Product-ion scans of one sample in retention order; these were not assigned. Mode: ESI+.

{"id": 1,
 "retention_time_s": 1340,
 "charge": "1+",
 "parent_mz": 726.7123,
 "peakList": {"311.2574": 16, "312.2611": 26, "377.3195": 10, "453.3934": 100, "454.4327": 23, "455.4365": 21, "467.4090": 94, "481.4256": 11, "537.4870": 44, "691.6501": 90}}

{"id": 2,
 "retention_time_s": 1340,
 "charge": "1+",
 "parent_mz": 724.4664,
 "peakList": {"211.8715": 4, "211.8873": 6, "211.8985": 3, "211.9094": 3, "211.9186": 3, "311.2578": 75, "339.2893": 19, "425.3983": 18, "453.4299": 74, "689.6438": 100}}

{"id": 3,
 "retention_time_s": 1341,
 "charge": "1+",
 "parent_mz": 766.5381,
 "peakList": {"211.8699": 55, "211.8852": 100, "211.8967": 32, "211.9071": 34, "211.9164": 39, "211.9252": 33, "211.9344": 11, "467.4005": 7, "494.4271": 21, "495.4319": 23}}

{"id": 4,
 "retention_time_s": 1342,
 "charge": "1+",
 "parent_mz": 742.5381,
 "peakList": {"58.0348": 6, "64.9213": 7, "72.8889": 6, "162.9311": 7, "363.9877": 6, "528.7780": 60, "546.7878": 100, "605.2322": 6, "712.7567": 20, "712.8217": 11}}

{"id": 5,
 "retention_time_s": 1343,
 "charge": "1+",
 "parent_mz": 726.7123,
 "peakList": {"311.2579": 17, "312.2607": 27, "377.3201": 12, "379.3358": 18, "453.3931": 50, "454.4333": 21, "455.4376": 23, "467.4091": 43, "537.4868": 17, "691.6500": 100}}

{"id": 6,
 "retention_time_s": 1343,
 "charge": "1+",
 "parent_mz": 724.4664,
 "peakList": {"311.2578": 75, "339.2891": 15, "425.3980": 13, "453.4298": 69, "689.6436": 100}}

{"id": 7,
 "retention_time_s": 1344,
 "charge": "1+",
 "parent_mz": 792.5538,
 "peakList": {"493.4254": 39, "520.4413": 9, "521.4567": 100, "547.4722": 44, "548.4742": 6, "575.5032": 11, "603.5291": 6, "621.2330": 6, "712.5524": 10, "732.5555": 7}}

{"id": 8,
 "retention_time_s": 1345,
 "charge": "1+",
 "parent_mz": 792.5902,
 "peakList": {"237.2210": 4, "493.4251": 27, "521.4563": 100, "547.4718": 43, "575.5028": 18}}

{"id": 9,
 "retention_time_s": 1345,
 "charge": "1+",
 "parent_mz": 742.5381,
 "peakList": {"90.8983": 5, "164.0040": 5, "399.3677": 5, "468.4130": 21, "469.4172": 12, "496.4432": 10, "497.4483": 17, "528.7784": 57, "546.7883": 100, "712.4459": 12}}

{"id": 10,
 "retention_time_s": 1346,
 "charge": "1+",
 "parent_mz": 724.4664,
 "peakList": {"127.9842": 3, "311.2577": 82, "339.2894": 13, "379.3361": 4, "425.3993": 11, "453.4299": 72, "556.1642": 3, "619.6788": 4, "689.6434": 100, "712.9921": 9}}

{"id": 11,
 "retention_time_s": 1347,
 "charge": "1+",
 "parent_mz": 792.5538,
 "peakList": {"237.2213": 3, "493.4247": 25, "519.4409": 3, "521.4559": 100, "547.4716": 42, "549.4872": 3, "575.5029": 14}}

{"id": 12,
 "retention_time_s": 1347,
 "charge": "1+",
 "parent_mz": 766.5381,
 "peakList": {"183.1743": 3, "237.2211": 3, "239.2368": 2, "465.3937": 9, "467.4092": 44, "493.4248": 100, "495.4403": 83, "521.4563": 23, "549.4876": 46, "577.5188": 27}}

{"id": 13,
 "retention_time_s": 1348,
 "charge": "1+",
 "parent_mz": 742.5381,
 "peakList": {"467.4094": 33, "468.4126": 100, "469.4157": 99, "496.4440": 11, "497.4471": 14, "524.4753": 5, "525.4787": 7, "551.5038": 5, "552.5067": 19, "553.5097": 38}}

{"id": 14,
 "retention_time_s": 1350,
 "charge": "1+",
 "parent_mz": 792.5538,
 "peakList": {"237.2212": 3, "493.4250": 29, "519.4408": 10, "521.4562": 100, "547.4719": 37, "549.4876": 8, "575.5032": 15, "603.5342": 2}}

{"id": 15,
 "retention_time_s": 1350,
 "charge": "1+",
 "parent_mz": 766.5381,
 "peakList": {"155.1431": 3, "239.2369": 3, "465.3939": 22, "467.4094": 58, "493.4249": 100, "495.4405": 73, "521.4564": 13, "549.4878": 30, "577.5189": 43}}

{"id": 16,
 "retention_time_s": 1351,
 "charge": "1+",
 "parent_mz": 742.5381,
 "peakList": {"440.3805": 3, "467.4095": 34, "468.4127": 100, "469.4157": 99, "496.4439": 8, "497.4472": 9, "525.4783": 5, "551.5031": 4, "552.5068": 22, "553.5098": 40}}

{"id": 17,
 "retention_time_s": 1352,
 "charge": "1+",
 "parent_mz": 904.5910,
 "peakList": {"108.0603": 5, "211.8735": 100, "211.8873": 54, "211.8960": 27, "211.9039": 10, "211.9121": 19, "211.9204": 9, "211.9283": 8, "211.9369": 7, "802.4360": 6}}

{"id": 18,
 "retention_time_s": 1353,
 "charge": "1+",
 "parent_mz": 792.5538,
 "peakList": {"237.2211": 3, "493.4248": 32, "519.4405": 14, "521.4561": 100, "547.4717": 39, "549.4875": 10, "575.5030": 15, "603.5340": 3}}

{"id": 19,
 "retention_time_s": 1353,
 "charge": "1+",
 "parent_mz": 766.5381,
 "peakList": {"155.1429": 4, "183.1741": 2, "239.2369": 2, "465.3935": 30, "467.4091": 66, "493.4247": 100, "495.4402": 73, "521.4562": 11, "549.4874": 29, "577.5185": 48}}

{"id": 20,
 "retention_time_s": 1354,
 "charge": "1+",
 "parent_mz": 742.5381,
 "peakList": {"155.1432": 3, "467.4093": 35, "468.4126": 100, "469.4157": 100, "496.4434": 5, "497.4471": 8, "525.4778": 4, "551.5032": 6, "552.5065": 24, "553.5097": 40}}

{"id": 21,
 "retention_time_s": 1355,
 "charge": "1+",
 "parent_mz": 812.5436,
 "peakList": {"211.8764": 100, "211.8900": 32, "211.8984": 10, "211.9069": 17, "211.9152": 17, "211.9234": 14, "211.9316": 6, "211.9401": 5, "352.3028": 5, "435.9726": 5}}

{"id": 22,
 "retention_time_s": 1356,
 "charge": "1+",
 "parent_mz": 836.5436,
 "peakList": {"127.0515": 4, "187.9710": 4, "211.8800": 100, "211.9000": 18, "211.9086": 8, "211.9169": 12, "211.9251": 13, "211.9336": 6, "386.8971": 4, "609.5732": 5}}

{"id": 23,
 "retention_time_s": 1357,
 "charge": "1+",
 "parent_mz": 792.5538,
 "peakList": {"237.2211": 3, "491.4095": 3, "493.4247": 30, "495.4399": 2, "519.4406": 17, "521.4559": 100, "547.4716": 37, "549.4874": 14, "575.5028": 13, "603.5342": 3}}

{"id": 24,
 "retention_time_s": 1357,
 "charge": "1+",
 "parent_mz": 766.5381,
 "peakList": {"155.1430": 3, "465.3935": 31, "467.4090": 62, "493.4246": 100, "495.4402": 71, "521.4559": 10, "549.4874": 25, "577.5186": 46}}

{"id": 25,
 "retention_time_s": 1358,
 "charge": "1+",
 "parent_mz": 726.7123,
 "peakList": {"211.8671": 13, "211.8807": 100, "211.8931": 15, "211.9030": 18, "211.9120": 20, "211.9205": 20, "211.9294": 15, "211.9386": 6, "680.7179": 8, "691.6563": 9}}

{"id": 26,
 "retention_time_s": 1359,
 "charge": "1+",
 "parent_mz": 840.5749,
 "peakList": {"211.8698": 24, "211.8846": 100, "211.8964": 18, "211.9067": 23, "211.9158": 29, "211.9249": 22, "211.9337": 14, "528.7775": 7, "546.7879": 62, "644.7618": 9}}

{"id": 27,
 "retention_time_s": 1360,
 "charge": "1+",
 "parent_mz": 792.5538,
 "peakList": {"237.2209": 3, "491.4092": 4, "493.4246": 30, "495.4398": 4, "519.4406": 19, "521.4561": 100, "547.4717": 37, "549.4875": 14, "575.5030": 13, "603.5340": 4}}

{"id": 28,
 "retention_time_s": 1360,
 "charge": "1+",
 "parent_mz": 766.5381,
 "peakList": {"155.1431": 3, "465.3936": 33, "467.4091": 58, "493.4247": 100, "495.4403": 69, "521.4562": 8, "549.4874": 24, "577.5186": 46, "579.5323": 3}}

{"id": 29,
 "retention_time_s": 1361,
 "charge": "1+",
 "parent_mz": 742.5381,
 "peakList": {"467.4083": 24, "468.4128": 92, "469.4162": 77, "510.7661": 9, "528.7783": 85, "546.7882": 100, "552.5067": 13, "553.5096": 29, "712.7206": 11, "712.7871": 11}}

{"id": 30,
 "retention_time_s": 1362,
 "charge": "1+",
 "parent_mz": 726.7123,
 "peakList": {"313.2735": 67, "453.4301": 58, "481.4603": 2, "691.6591": 100, "713.2329": 4}}

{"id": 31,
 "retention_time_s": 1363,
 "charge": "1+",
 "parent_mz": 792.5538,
 "peakList": {"211.8783": 18, "211.9045": 6, "211.9141": 7, "211.9234": 6, "493.4251": 29, "519.4404": 16, "521.4563": 100, "547.4716": 38, "549.4866": 11, "575.5016": 10}}

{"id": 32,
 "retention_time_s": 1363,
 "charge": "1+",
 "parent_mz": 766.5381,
 "peakList": {"155.1432": 2, "465.3942": 28, "467.4095": 57, "493.4248": 100, "495.4402": 85, "495.4819": 2, "521.4552": 11, "549.4869": 29, "577.5184": 46}}

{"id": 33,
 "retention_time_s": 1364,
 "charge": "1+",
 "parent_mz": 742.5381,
 "peakList": {"60.0813": 20, "211.8790": 90, "211.8930": 21, "211.9044": 28, "211.9140": 32, "211.9233": 31, "468.4122": 25, "469.4142": 21, "528.7778": 59, "546.7881": 100}}

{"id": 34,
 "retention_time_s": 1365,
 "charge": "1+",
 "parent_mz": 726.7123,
 "peakList": {"91.9602": 2, "211.1632": 2, "257.8470": 2, "313.2736": 46, "453.4296": 55, "481.4619": 3, "680.7195": 3, "691.6594": 100, "712.9620": 2, "713.0233": 4}}

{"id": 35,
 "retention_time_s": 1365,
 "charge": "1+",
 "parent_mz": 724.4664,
 "peakList": {"211.8743": 100, "211.8899": 53, "211.9021": 39, "211.9122": 51, "211.9215": 55, "211.9311": 25, "211.9422": 9, "409.7698": 7, "411.6634": 6, "609.1218": 6}}

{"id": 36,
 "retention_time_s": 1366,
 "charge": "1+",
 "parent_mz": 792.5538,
 "peakList": {"237.2215": 2, "493.4245": 23, "519.4402": 12, "521.4560": 100, "547.4720": 37, "549.4872": 8, "575.5031": 13, "712.5620": 5}}

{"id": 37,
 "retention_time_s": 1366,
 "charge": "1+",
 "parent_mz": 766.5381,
 "peakList": {"211.8724": 24, "211.8892": 30, "211.9129": 19, "211.9222": 18, "465.3932": 23, "467.4092": 62, "493.4247": 100, "495.4398": 75, "549.4873": 31, "577.5190": 40}}

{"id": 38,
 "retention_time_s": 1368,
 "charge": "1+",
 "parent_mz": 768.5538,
 "peakList": {"467.4097": 8, "495.4405": 100, "523.4720": 13, "551.5032": 28, "579.5334": 3}}

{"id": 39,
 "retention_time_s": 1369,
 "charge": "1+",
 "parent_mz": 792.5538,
 "peakList": {"211.2072": 2, "271.8331": 3, "493.4247": 26, "519.4391": 5, "521.4567": 100, "547.4720": 35, "549.4862": 11, "575.5026": 14, "712.5795": 4, "765.7022": 2}}

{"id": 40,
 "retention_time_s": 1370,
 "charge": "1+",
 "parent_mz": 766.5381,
 "peakList": {"337.0965": 4, "339.2910": 4, "465.3925": 17, "467.4093": 68, "493.4250": 100, "495.4399": 82, "521.4554": 7, "549.4870": 35, "577.5190": 41, "712.5919": 12}}

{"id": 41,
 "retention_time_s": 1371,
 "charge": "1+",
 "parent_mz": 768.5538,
 "peakList": {"239.2370": 2, "467.4091": 27, "495.4401": 100, "523.4719": 7, "551.5030": 24, "579.5342": 14}}

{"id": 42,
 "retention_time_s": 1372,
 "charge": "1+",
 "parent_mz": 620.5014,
 "peakList": {"211.8790": 100, "211.9068": 7, "211.9150": 6, "211.9231": 6, "211.9313": 5, "273.7469": 4, "283.0940": 4, "441.1685": 4, "522.5240": 18, "550.0818": 4}}

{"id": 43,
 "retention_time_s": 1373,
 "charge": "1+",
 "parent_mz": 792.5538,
 "peakList": {"242.1043": 3, "493.4250": 32, "519.4387": 14, "521.4558": 100, "547.4708": 39, "549.4854": 6, "560.9315": 3, "566.0991": 3, "575.5017": 15, "712.0577": 11}}

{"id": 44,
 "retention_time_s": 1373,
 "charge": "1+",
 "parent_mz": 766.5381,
 "peakList": {"339.2899": 18, "465.3947": 27, "467.4092": 46, "467.4462": 16, "493.4248": 100, "495.4408": 76, "549.4881": 34, "577.5191": 48, "712.1158": 8, "731.6927": 9}}

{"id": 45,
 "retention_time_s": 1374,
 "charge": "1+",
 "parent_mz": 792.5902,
 "peakList": {"237.2215": 3, "373.6771": 3, "373.7062": 3, "493.4251": 29, "519.4399": 4, "521.4559": 100, "547.4714": 37, "549.4873": 9, "575.5029": 10, "712.7056": 4}}

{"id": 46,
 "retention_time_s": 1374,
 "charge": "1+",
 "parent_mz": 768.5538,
 "peakList": {"239.2367": 3, "467.4093": 36, "495.4403": 100, "523.4719": 6, "551.5032": 21, "579.5344": 19}}

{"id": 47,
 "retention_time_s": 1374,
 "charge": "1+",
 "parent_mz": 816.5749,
 "peakList": {"184.0738": 7, "211.8768": 100, "211.8899": 23, "211.8976": 19, "211.9063": 7, "211.9145": 13, "211.9226": 7, "380.3373": 5, "481.2740": 4, "492.3674": 5}}

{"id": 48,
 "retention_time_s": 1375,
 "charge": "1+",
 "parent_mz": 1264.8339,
 "peakList": {"211.8785": 100, "211.8914": 13, "211.8988": 16, "211.9078": 9, "211.9160": 7, "211.9240": 6, "211.9322": 5, "791.4594": 4, "796.1899": 4, "1151.2584": 4}}

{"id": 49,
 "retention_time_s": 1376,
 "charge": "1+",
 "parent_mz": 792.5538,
 "peakList": {"56.0192": 3, "168.1397": 2, "493.4258": 24, "519.4405": 8, "521.4565": 100, "547.4728": 43, "549.4877": 8, "575.5007": 16, "603.5325": 3, "711.9395": 4}}

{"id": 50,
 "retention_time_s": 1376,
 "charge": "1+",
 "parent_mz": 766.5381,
 "peakList": {"339.2896": 10, "465.3936": 14, "467.4099": 52, "467.4453": 5, "493.4250": 100, "495.4404": 68, "521.4563": 14, "549.4893": 31, "577.5184": 39, "712.0079": 11}}

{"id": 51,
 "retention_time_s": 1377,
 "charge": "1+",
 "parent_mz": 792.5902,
 "peakList": {"86.8694": 2, "237.2208": 3, "493.4254": 27, "519.4401": 10, "521.4564": 100, "547.4716": 38, "549.4863": 10, "575.5034": 14, "712.8430": 7}}

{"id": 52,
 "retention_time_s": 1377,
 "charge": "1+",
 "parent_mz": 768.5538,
 "peakList": {"467.4091": 42, "495.4401": 100, "523.4720": 5, "551.5030": 20, "579.5341": 22}}

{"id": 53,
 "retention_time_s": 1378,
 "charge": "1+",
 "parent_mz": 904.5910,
 "peakList": {"63.0901": 6, "211.8769": 100, "211.8907": 44, "211.8996": 27, "211.9083": 20, "211.9167": 19, "211.9250": 12, "373.7399": 6, "622.4857": 6, "796.2267": 6}}

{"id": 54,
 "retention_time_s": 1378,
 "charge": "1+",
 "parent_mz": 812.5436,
 "peakList": {"61.9988": 25, "199.0611": 27, "304.6814": 28, "306.8594": 25, "515.6586": 26, "612.9461": 31, "660.5052": 26, "712.6737": 100, "782.8893": 25, "790.5496": 29}}

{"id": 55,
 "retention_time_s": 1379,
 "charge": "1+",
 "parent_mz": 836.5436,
 "peakList": {"536.4756": 47, "537.4789": 47, "550.4899": 26, "551.4932": 25, "562.4914": 42, "563.4977": 54, "564.5070": 91, "565.5093": 100, "576.5067": 54, "577.5093": 43}}

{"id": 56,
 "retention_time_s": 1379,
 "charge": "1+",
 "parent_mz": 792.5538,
 "peakList": {"237.2213": 3, "325.2791": 2, "493.4253": 24, "519.4404": 9, "521.4564": 100, "547.4714": 39, "549.4875": 10, "575.5024": 15, "712.5615": 4}}

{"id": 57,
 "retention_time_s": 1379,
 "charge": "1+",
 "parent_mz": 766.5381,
 "peakList": {"64.9834": 3, "181.9123": 3, "465.3919": 18, "467.4087": 56, "493.4250": 100, "495.4401": 77, "521.4561": 10, "549.4857": 34, "577.5177": 47, "712.6241": 9}}

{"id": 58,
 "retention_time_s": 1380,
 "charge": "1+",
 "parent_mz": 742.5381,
 "peakList": {"65.0146": 6, "468.4118": 29, "469.4165": 11, "510.7649": 8, "524.0316": 6, "528.7794": 55, "546.7885": 100, "553.1407": 6, "712.4862": 6, "712.5529": 12}}

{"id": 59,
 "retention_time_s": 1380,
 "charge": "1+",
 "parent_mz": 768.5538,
 "peakList": {"467.4093": 40, "495.4404": 100, "523.4718": 5, "551.5034": 19, "579.5344": 21}}

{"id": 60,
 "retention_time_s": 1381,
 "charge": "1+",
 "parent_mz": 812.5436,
 "peakList": {"61.0105": 5, "184.0737": 6, "211.8751": 100, "211.8897": 43, "211.9002": 31, "211.9113": 33, "211.9190": 33, "211.9282": 22, "211.9373": 7, "357.0403": 5}}

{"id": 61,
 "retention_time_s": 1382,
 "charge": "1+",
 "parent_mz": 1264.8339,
 "peakList": {"110.1053": 5, "277.2136": 66, "278.2173": 19, "379.3366": 17, "380.3393": 5, "632.5458": 9, "655.5417": 100, "656.5449": 98, "717.1004": 29, "994.8351": 5}}

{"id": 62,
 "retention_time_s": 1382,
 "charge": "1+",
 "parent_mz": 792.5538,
 "peakList": {"316.1112": 2, "493.4244": 29, "519.4407": 9, "521.4564": 100, "547.4713": 37, "549.4866": 8, "575.5026": 17, "712.5679": 7}}

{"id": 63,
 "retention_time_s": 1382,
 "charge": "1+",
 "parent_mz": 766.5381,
 "peakList": {"65.0252": 2, "77.0505": 2, "465.3932": 21, "467.4095": 52, "493.4248": 100, "495.4406": 63, "521.4556": 13, "549.4873": 29, "577.5177": 34, "712.5912": 8}}

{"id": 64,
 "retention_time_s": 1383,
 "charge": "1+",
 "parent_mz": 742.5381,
 "peakList": {"65.0024": 4, "65.0288": 5, "132.8785": 5, "397.0696": 5, "426.8269": 5, "468.4117": 10, "469.4139": 11, "528.7780": 71, "546.7888": 100, "712.5891": 10}}

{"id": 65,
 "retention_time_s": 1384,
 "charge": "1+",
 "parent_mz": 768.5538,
 "peakList": {"155.1433": 3, "467.4094": 41, "495.4403": 100, "523.4723": 8, "551.5034": 21, "579.5328": 20, "712.6172": 4}}

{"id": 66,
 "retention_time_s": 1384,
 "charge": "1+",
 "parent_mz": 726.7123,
 "peakList": {"211.8665": 17, "211.8828": 100, "211.8983": 27, "211.9107": 45, "211.9207": 56, "211.9304": 27, "379.3353": 11, "381.3515": 19, "680.7227": 8, "688.7276": 7}}

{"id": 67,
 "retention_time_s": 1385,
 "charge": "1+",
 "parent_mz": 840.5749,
 "peakList": {"91.0813": 9, "211.8739": 100, "211.8908": 75, "211.9031": 59, "211.9138": 74, "211.9233": 63, "211.9332": 29, "211.9455": 9, "546.7877": 50, "644.7622": 9}}

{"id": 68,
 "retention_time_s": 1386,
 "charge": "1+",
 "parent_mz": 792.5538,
 "peakList": {"237.2212": 2, "493.4248": 26, "519.4398": 7, "521.4561": 100, "547.4715": 39, "549.4899": 10, "575.5031": 11, "712.7065": 6}}

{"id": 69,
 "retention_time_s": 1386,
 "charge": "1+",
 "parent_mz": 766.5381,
 "peakList": {"465.3936": 19, "467.4095": 57, "467.4461": 3, "493.4248": 100, "493.4636": 4, "495.4406": 69, "521.4561": 16, "549.4877": 35, "577.5192": 39, "712.7366": 4}}

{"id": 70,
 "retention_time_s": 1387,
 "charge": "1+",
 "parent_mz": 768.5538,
 "peakList": {"236.1435": 3, "384.4420": 3, "467.4093": 35, "493.9468": 3, "495.4404": 100, "497.4496": 4, "523.4703": 12, "551.5017": 24, "579.5314": 20, "712.7551": 9}}

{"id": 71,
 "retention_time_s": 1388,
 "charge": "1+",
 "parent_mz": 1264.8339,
 "peakList": {"123.1242": 4, "379.4645": 4, "385.6768": 4, "525.8301": 4, "643.5420": 100, "644.5454": 92, "717.1086": 22, "735.0453": 4, "926.2023": 4, "1043.1730": 4}}

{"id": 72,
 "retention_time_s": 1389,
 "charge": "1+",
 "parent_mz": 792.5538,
 "peakList": {"211.8822": 67, "211.9100": 5, "211.9183": 7, "493.4245": 28, "519.4421": 16, "521.4561": 100, "547.4723": 41, "549.4863": 10, "575.5031": 11, "614.7452": 3}}

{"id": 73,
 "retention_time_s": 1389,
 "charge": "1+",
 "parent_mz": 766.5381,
 "peakList": {"93.1048": 4, "465.3927": 26, "467.4100": 72, "493.3842": 4, "493.4250": 100, "495.4410": 88, "521.4560": 12, "549.4873": 39, "577.5189": 40, "712.8030": 7}}

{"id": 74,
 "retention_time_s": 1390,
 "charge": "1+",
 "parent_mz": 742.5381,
 "peakList": {"211.8719": 49, "211.8857": 100, "211.8967": 17, "211.9117": 10, "211.9198": 10, "211.9281": 10, "216.8560": 5, "379.0055": 6, "468.4136": 9, "646.1628": 6}}

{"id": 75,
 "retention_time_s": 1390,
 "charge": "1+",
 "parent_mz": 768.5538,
 "peakList": {"163.8293": 3, "356.0348": 3, "467.4081": 34, "494.4293": 5, "495.4398": 100, "497.4457": 5, "523.4703": 4, "551.5029": 22, "579.5323": 23, "712.5624": 13}}

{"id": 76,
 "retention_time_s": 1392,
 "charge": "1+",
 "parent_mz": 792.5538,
 "peakList": {"123.0350": 2, "493.1748": 3, "493.4244": 25, "519.4414": 10, "521.4563": 100, "547.4716": 45, "549.4887": 5, "575.5047": 15, "712.5539": 9, "778.3701": 2}}

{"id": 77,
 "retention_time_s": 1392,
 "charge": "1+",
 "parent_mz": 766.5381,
 "peakList": {"211.8732": 34, "211.8870": 48, "211.8971": 13, "465.3936": 22, "467.4089": 52, "493.4246": 100, "495.4403": 70, "521.4553": 11, "549.4875": 30, "577.5186": 33}}

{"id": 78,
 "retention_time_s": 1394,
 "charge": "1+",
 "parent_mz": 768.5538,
 "peakList": {"73.9550": 4, "409.8660": 4, "467.4077": 34, "495.4402": 100, "497.4463": 6, "523.4693": 5, "528.8360": 4, "551.5020": 25, "579.5329": 15, "712.6869": 14}}

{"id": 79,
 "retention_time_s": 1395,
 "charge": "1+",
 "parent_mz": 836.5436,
 "peakList": {"239.2373": 2, "535.4722": 19, "537.4880": 48, "549.4881": 27, "551.5028": 13, "563.5035": 100, "565.5200": 28, "577.5192": 58, "591.5349": 8, "712.6430": 7}}

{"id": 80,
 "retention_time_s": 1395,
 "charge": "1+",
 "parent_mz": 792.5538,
 "peakList": {"237.2214": 4, "470.7506": 4, "493.4249": 28, "511.4038": 3, "519.4403": 13, "521.4564": 100, "547.4716": 47, "549.4888": 12, "575.5033": 13, "712.5731": 12}}

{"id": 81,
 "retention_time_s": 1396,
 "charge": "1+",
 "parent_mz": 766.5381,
 "peakList": {"283.1208": 4, "313.9348": 4, "465.3932": 29, "467.4093": 70, "493.4250": 100, "495.4405": 78, "521.4565": 7, "549.4880": 23, "577.5200": 44, "712.5523": 7}}

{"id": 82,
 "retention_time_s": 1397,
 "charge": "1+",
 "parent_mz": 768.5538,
 "peakList": {"211.8776": 85, "211.8914": 23, "211.9006": 18, "211.9097": 17, "211.9183": 19, "211.9269": 13, "467.4095": 28, "495.4400": 100, "551.5042": 28, "579.5328": 17}}

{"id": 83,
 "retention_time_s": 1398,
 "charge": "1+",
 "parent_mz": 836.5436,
 "peakList": {"535.4722": 19, "537.4873": 38, "549.4874": 22, "551.5042": 14, "563.5031": 100, "565.5182": 23, "577.5187": 56, "591.5355": 4}}

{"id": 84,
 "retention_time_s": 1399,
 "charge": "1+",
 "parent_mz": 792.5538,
 "peakList": {"211.2602": 3, "212.8743": 3, "307.2256": 3, "493.4255": 31, "519.4401": 11, "521.4567": 100, "547.4728": 40, "549.4886": 4, "575.5035": 5, "711.5634": 6}}

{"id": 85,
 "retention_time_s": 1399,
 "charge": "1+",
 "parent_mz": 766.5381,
 "peakList": {"465.3940": 19, "467.4091": 51, "493.4246": 100, "495.4402": 67, "506.0109": 4, "521.4564": 14, "549.4884": 28, "577.5185": 39, "581.3872": 4, "711.6014": 8}}

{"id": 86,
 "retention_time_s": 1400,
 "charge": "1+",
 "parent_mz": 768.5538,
 "peakList": {"398.9720": 3, "467.4080": 29, "494.4274": 5, "495.4402": 100, "497.4472": 4, "523.4749": 6, "551.5016": 27, "579.5331": 18, "712.6395": 6, "712.6992": 6}}

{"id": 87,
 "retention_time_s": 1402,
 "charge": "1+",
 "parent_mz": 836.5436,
 "peakList": {"535.4714": 22, "537.4871": 40, "549.4865": 20, "551.5027": 15, "563.5027": 100, "565.5182": 21, "577.5187": 48, "579.5328": 5, "591.5358": 6, "712.0330": 6}}

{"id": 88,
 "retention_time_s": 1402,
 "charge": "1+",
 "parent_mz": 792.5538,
 "peakList": {"159.9064": 4, "400.2055": 3, "493.4242": 29, "519.4402": 14, "521.4561": 100, "547.4726": 41, "549.4863": 7, "575.5020": 13, "600.0601": 4, "711.9880": 14}}

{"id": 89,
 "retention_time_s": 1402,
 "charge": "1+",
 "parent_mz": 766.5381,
 "peakList": {"465.3926": 24, "467.4077": 63, "493.4250": 100, "495.4406": 90, "521.4569": 11, "549.4858": 40, "577.5174": 45, "620.8063": 7, "711.9893": 9, "712.0521": 8}}

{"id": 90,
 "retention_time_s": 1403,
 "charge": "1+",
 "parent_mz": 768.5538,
 "peakList": {"109.0346": 4, "435.1312": 4, "467.4094": 41, "495.4402": 100, "551.5024": 23, "579.5325": 9, "712.7313": 18}}

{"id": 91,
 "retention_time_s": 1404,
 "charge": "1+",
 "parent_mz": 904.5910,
 "peakList": {"211.8788": 7, "265.2524": 3, "266.2558": 2, "576.5073": 4, "577.5099": 4, "603.5341": 24, "604.5374": 89, "605.5407": 100, "632.5684": 4, "633.5713": 5}}

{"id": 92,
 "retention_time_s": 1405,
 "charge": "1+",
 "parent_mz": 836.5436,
 "peakList": {"96.0504": 8, "221.9878": 8, "350.9795": 7, "535.4724": 26, "537.4871": 38, "549.4870": 13, "563.5038": 100, "565.5174": 27, "577.5189": 55, "712.6431": 13}}

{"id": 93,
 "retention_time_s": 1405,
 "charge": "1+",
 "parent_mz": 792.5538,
 "peakList": {"65.0461": 5, "77.0364": 5, "159.0003": 5, "253.7705": 5, "493.4244": 18, "519.4385": 7, "521.4570": 100, "547.4725": 34, "575.5024": 18, "712.6096": 6}}

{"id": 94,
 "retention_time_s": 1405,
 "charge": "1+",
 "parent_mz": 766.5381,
 "peakList": {"259.1078": 7, "295.8590": 8, "465.3912": 13, "467.4087": 48, "493.4245": 100, "495.4408": 65, "549.4880": 41, "573.9510": 7, "577.5179": 49, "712.6048": 26}}

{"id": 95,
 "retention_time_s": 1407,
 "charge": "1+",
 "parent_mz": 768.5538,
 "peakList": {"64.8897": 4, "74.9990": 4, "85.9753": 4, "108.1237": 4, "186.9767": 4, "467.4087": 31, "495.4408": 100, "551.5028": 21, "579.5327": 9, "712.5643": 10}}

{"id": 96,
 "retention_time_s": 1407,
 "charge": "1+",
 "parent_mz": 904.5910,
 "peakList": {"265.2527": 4, "266.2558": 3, "576.5076": 3, "602.5211": 3, "603.5333": 26, "604.5378": 92, "605.5411": 100, "606.5542": 4, "607.5576": 4, "633.5745": 4}}

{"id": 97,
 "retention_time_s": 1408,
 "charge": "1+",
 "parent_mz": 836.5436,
 "peakList": {"211.8818": 100, "211.9013": 13, "211.9100": 13, "211.9182": 8, "211.9266": 12, "211.9433": 5, "357.1869": 4, "544.0283": 4, "563.5030": 16, "577.5163": 7}}

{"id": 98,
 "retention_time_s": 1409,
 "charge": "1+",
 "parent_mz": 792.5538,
 "peakList": {"286.3183": 7, "395.3308": 13, "396.3344": 7, "493.4252": 28, "521.4564": 100, "547.4717": 27, "554.5696": 7, "575.5027": 8, "712.5598": 17, "712.6245": 8}}

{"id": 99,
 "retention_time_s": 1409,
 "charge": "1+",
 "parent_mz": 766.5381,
 "peakList": {"430.9409": 7, "465.3935": 15, "467.4082": 60, "493.4245": 100, "495.4410": 60, "521.4556": 11, "549.4861": 15, "577.5181": 41, "712.4421": 7, "712.5807": 14}}

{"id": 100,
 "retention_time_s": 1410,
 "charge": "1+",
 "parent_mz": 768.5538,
 "peakList": {"56.9171": 4, "64.9129": 5, "183.8741": 4, "190.1922": 4, "427.1817": 4, "467.4095": 32, "495.4401": 100, "551.5032": 21, "579.5336": 20, "712.6155": 17}}

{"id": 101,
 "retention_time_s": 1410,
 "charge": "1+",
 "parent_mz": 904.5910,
 "peakList": {"265.2523": 3, "602.5239": 8, "603.5333": 29, "604.5377": 90, "605.5413": 100, "606.5526": 4, "607.5549": 6, "633.5710": 4}}

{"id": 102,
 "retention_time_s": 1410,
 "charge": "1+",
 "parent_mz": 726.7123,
 "peakList": {"211.8722": 46, "211.8861": 100, "211.8963": 25, "211.9051": 15, "211.9135": 17, "211.9219": 17, "211.9303": 10, "217.9134": 5, "260.9537": 6, "680.7173": 5}}

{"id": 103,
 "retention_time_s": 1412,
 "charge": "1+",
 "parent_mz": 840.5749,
 "peakList": {"211.8819": 100, "211.8947": 15, "211.9038": 13, "211.9126": 22, "211.9214": 15, "211.9299": 17, "211.9383": 5, "310.0477": 4, "546.7876": 23, "674.8746": 5}}

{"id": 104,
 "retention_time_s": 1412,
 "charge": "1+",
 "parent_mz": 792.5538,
 "peakList": {"111.0239": 6, "212.2019": 6, "394.2186": 6, "395.3287": 8, "456.4829": 6, "493.4241": 25, "521.4562": 100, "547.4716": 36, "575.5013": 9, "712.6304": 10}}

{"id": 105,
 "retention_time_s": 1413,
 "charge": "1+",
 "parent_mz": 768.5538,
 "peakList": {"107.9672": 5, "108.0810": 6, "193.9245": 4, "334.0196": 4, "467.4095": 24, "495.4398": 100, "551.5028": 23, "579.5342": 17, "651.4976": 4, "712.7523": 8}}

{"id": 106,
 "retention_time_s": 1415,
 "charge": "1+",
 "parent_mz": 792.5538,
 "peakList": {"85.0664": 6, "211.8546": 5, "211.8814": 100, "211.8961": 24, "211.9085": 35, "211.9182": 47, "211.9277": 33, "493.4238": 18, "521.4572": 60, "547.4708": 24}}

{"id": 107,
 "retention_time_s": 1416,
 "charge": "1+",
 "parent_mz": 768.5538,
 "peakList": {"77.9435": 4, "281.7131": 4, "309.0984": 5, "443.9607": 5, "467.4104": 33, "495.4406": 100, "523.4728": 7, "551.5033": 30, "579.5334": 17, "712.5403": 15}}

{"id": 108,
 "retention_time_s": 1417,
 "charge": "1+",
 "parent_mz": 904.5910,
 "peakList": {"493.4238": 11, "549.4859": 13, "575.5029": 7, "577.5193": 20, "603.5344": 52, "604.5390": 10, "605.5496": 100, "631.5665": 24, "633.5822": 26, "659.5948": 5}}

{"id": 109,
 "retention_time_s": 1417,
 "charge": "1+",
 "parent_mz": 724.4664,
 "peakList": {"80.9848": 5, "194.2423": 5, "211.8819": 41, "211.9009": 30, "211.9070": 30, "211.9184": 100, "211.9300": 35, "228.8331": 5, "244.9423": 5, "684.1326": 5}}

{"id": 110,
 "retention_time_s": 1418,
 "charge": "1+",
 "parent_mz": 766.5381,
 "peakList": {"211.8911": 20, "211.8997": 19, "211.9184": 100, "211.9304": 31, "467.4093": 19, "493.4247": 33, "495.4423": 32, "549.4889": 17, "577.5184": 8, "753.6724": 5}}

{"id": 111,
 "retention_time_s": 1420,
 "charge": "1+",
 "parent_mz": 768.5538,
 "peakList": {"188.1123": 6, "226.0055": 5, "269.2624": 6, "467.4102": 40, "495.4402": 100, "523.4713": 8, "551.5038": 26, "579.5344": 22, "654.1757": 5, "712.6605": 18}}

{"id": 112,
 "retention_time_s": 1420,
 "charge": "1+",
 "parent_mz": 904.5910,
 "peakList": {"265.2525": 3, "547.4719": 4, "575.5032": 7, "577.5190": 4, "603.5344": 54, "605.5498": 100, "631.5658": 4, "633.5814": 16}}

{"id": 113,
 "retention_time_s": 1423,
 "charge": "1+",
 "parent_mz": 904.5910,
 "peakList": {"265.2527": 3, "547.4720": 5, "575.5033": 7, "577.5185": 2, "603.5345": 56, "605.5499": 100, "631.5658": 3, "633.5812": 16}}

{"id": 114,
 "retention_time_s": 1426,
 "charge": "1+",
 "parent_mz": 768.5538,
 "peakList": {"115.9442": 5, "350.3071": 5, "467.4077": 34, "495.4406": 100, "551.5032": 21, "569.4429": 5, "579.5352": 7, "583.0882": 5, "595.3097": 6, "712.6892": 7}}

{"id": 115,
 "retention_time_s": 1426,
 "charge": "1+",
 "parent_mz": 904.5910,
 "peakList": {"265.2525": 3, "547.4709": 4, "575.5035": 7, "577.5178": 2, "603.5345": 52, "605.5499": 100, "631.5656": 2, "633.5813": 16}}

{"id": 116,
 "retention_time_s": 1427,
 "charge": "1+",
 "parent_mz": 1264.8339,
 "peakList": {"211.8683": 15, "211.8834": 100, "211.8970": 16, "211.9083": 28, "211.9178": 37, "211.9270": 31, "211.9364": 17, "341.3340": 5, "851.5359": 6, "999.4187": 5}}

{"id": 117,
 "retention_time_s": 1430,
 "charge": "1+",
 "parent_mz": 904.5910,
 "peakList": {"211.8728": 4, "211.8906": 6, "211.9162": 5, "211.9259": 4, "265.2526": 4, "547.4713": 4, "575.5032": 8, "603.5345": 62, "605.5500": 100, "633.5807": 16}}

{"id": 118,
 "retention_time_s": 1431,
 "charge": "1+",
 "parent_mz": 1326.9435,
 "peakList": {"211.8586": 2, "211.8787": 14, "211.8987": 11, "211.9145": 24, "211.9255": 20, "523.4717": 100, "535.4719": 90, "688.6063": 3, "689.6094": 3, "690.6149": 3}}

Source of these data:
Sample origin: Saccharomyces cerevisiae
Mass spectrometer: Q Exactive
Study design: Targeted lipidomics validation of LipidCreator transition lists in a yeast lipid matrix. Target lipids were spiked into Saccharomyces cerevisiae extract alongside decoy lipids to assess true and false identifications. No experimental group comparison is designed.
Method: LC-MS PRM, Q Exactive HF, C18 reverse phase
Material: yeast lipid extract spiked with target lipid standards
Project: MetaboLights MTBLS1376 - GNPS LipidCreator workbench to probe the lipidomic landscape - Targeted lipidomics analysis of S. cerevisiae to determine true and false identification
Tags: GNPS Metabolomics MetaboLights
